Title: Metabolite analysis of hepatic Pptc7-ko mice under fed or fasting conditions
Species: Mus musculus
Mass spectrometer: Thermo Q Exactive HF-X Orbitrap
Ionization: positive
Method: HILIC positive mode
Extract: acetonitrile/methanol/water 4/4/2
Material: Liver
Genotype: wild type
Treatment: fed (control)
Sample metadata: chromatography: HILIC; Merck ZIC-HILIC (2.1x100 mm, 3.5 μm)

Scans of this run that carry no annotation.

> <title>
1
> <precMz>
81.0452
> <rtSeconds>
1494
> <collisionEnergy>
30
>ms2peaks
• (54.0345,999)
• (81.0452,347)

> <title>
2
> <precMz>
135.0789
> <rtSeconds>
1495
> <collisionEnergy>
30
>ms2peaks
• (84.0323,115)
• (93.0452,999)
• (94.0530,856)
• (107.0859,41)
• (108.0434,75)
• (135.0793,631)

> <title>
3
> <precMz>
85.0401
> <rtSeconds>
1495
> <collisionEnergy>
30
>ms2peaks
• (57.0342,11)
• (57.0535,11)
• (67.0548,13)
• (85.0402,999)

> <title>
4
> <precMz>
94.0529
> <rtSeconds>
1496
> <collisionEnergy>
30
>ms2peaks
• (52.0188,600)
• (53.0267,889)
• (54.0344,177)
• (67.0422,466)
• (68.0374,40)
• (70.0294,123)
• (84.0321,88)
• (94.0529,999)

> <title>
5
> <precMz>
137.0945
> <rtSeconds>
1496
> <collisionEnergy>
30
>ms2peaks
• (54.0345,195)
• (55.0423,999)
• (95.0608,120)
• (137.0947,410)

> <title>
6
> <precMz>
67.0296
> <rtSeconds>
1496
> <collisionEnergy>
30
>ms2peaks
• (65.0392,6)
• (67.0298,999)

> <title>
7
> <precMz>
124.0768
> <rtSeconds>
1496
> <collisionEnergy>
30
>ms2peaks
• (60.0323,172)
• (64.9451,155)
• (74.9334,150)
• (82.0530,326)
• (83.0564,603)
• (83.0608,999)
• (119.0725,185)

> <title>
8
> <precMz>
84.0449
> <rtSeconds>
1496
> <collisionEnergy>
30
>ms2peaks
• (56.0502,292)
• (84.0449,999)

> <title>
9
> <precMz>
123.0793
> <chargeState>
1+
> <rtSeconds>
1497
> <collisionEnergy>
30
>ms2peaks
• (82.0530,999)

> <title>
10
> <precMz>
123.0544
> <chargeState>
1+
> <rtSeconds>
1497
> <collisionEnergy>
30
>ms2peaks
• (82.0531,999)

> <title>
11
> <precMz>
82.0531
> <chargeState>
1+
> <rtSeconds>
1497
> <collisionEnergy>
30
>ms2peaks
• (54.0344,264)
• (55.0378,756)
• (82.0530,999)

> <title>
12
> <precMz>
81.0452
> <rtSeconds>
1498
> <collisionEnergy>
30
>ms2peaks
• (54.0345,999)
• (79.0547,45)
• (81.0452,371)

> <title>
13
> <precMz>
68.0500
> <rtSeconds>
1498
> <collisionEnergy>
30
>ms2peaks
• (67.0297,8)
• (68.0267,97)
• (68.0331,433)
• (68.0501,999)
• (68.0861,5)

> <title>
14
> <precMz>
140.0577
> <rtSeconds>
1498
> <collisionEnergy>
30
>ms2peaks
• (57.0454,41)
• (58.0294,999)
• (69.9930,57)
• (81.0214,361)
• (99.0318,51)
• (99.0556,270)
• (122.0475,70)
• (140.0579,680)

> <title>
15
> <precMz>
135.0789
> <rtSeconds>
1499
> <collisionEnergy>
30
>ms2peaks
• (84.0324,103)
• (93.0452,999)
• (94.0530,930)
• (107.0857,42)
• (108.0434,98)
• (135.0792,695)

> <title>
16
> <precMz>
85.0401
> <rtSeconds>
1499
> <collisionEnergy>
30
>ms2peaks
• (57.0342,8)
• (57.0535,11)
• (67.0548,13)
• (85.0401,999)

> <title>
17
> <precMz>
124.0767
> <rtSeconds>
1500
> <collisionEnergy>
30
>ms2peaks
• (55.0317,82)
• (82.0532,399)
• (83.0566,492)
• (83.0609,999)
• (89.8606,102)
• (91.0459,89)
• (107.9843,85)

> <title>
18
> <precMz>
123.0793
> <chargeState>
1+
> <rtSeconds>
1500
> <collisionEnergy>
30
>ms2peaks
• (82.0531,999)
